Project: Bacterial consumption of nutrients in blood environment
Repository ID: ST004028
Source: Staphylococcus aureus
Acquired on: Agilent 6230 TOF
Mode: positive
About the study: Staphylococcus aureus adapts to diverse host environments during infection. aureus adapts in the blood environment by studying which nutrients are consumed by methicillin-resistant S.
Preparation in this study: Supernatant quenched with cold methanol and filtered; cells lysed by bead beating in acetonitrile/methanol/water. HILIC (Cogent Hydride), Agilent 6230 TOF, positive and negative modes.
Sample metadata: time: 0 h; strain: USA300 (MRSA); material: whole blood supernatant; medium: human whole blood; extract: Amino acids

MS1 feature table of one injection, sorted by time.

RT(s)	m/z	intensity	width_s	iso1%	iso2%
114	377.158	2.4e4	7	-	-
114	747.322	2.2e4	9	68	-
114	478.279	2.1e4	11	46	-
114	680.473	1.4e4	12	-	-
114	881.348	1.3e4	11	57	-
114	964.468	1.2e4	240	-	-
114	380.336	1.2e4	10	-	-
114	583.267	1.1e4	15	-	-
114	596.267	1.1e4	12	-	-
114	608.234	9.5e3	5	-	-
114	413.204	8.0e3	6	-	-
115	75.043	3.7e4	4	-	-
115	384.347	3.5e4	8	28	-
115	624.245	2.8e4	6	46	-
115	1078.454	2.4e4	7	71	-
115	466.116	2.1e4	4	-	-
115	482.405	1.8e4	4	-	-
115	431.206	1.6e4	7	-	-
115	417.181	1.5e4	7	-	-
115	403.159	1.5e4	5	-	-
115	540.215	1.3e4	18	-	-
115	186.061	1.3e4	7	-	-
115	1056.470	1.1e4	4	-	-
115	1085.472	1.1e4	85	-	-
115	405.174	1.1e4	9	-	-
115	421.194	1.0e4	10	-	-
115	429.319	1.0e4	4	-	-
115	491.219	1.0e4	11	-	-
115	605.261	9.9e3	7	-	-
115	266.080	9.8e3	9	-	-
115	546.259	9.8e3	8	-	-
115	997.420	9.5e3	212	-	-
115	273.143	9.5e3	10	-	-
115	524.383	9.2e3	8	-	-
115	952.395	8.7e3	14	-	-
115	631.302	8.7e3	8	-	-
115	818.378	8.4e3	12	-	-
115	1008.494	8.3e3	199	-	-
115	470.363	8.2e3	12	-	-
116	447.178	4.4e4	5	-	-
116	270.096	3.9e4	5	-	-
116	723.294	3.8e4	7	-	-
116	493.176	3.6e4	10	-	-
116	471.109	3.6e4	4	29	69
116	810.351	2.8e4	9	-	-
116	947.381	2.6e4	8	60	-
116	264.130	2.6e4	5	-	-
116	417.041	2.1e4	4	-	-
116	718.330	1.5e4	8	-	-
116	279.171	1.5e4	4	-	-
116	811.365	1.5e4	8	71	-
116	469.209	1.4e4	6	-	-
116	724.307	1.4e4	6	-	-
116	847.387	1.4e4	10	-	-
116	314.101	1.4e4	13	-	-
116	407.233	1.4e4	4	-	-
116	734.307	1.3e4	8	-	-
116	649.297	1.2e4	12	-	-
116	879.297	1.2e4	13	-	-
116	768.299	1.2e4	9	-	-
116	480.243	1.2e4	7	-	-
116	245.107	1.1e4	7	-	-
116	778.342	1.1e4	7	-	-
116	740.522	1.1e4	7	-	-
116	817.393	1.0e4	10	-	-
116	598.277	9.9e3	19	-	-
116	825.395	9.4e3	4	-	-
116	907.381	8.5e3	4	-	-
117	679.256	4.3e4	11	35	-
117	703.293	3.5e4	7	40	24
117	587.269	2.2e4	17	46	-
117	1133.461	1.9e4	9	57	-
117	659.297	1.6e4	16	-	-
117	597.287	1.3e4	12	-	-
117	582.249	1.3e4	14	-	-
117	712.363	1.2e4	6	-	-
117	677.329	1.2e4	24	-	-
117	1111.481	1.0e4	4	-	-
117	794.333	1.0e4	10	-	-
117	764.332	9.5e3	5	-	-
117	442.232	9.0e3	13	-	-
117	667.343	8.0e3	10	-	-
117	464.236	7.7e3	10	-	-
118	681.307	3.8e4	7	43	-
118	458.222	3.4e4	6	-	-
118	653.335	2.8e4	9	-	-
118	468.242	2.0e4	5	-	-
118	453.203	1.7e4	13	-	-
118	877.419	1.6e4	250	-	-
118	486.235	1.6e4	7	-	-
118	434.250	1.5e4	6	-	-
118	629.294	1.4e4	56	-	-
118	627.312	1.4e4	7	-	-
118	671.293	1.3e4	6	-	-
118	921.446	1.2e4	242	-	-
118	517.248	1.1e4	11	-	-
118	539.220	1.0e4	9	-	-
118	544.252	9.4e3	14	-	-
118	526.247	9.0e3	13	-	-
118	570.273	8.8e3	13	-	-
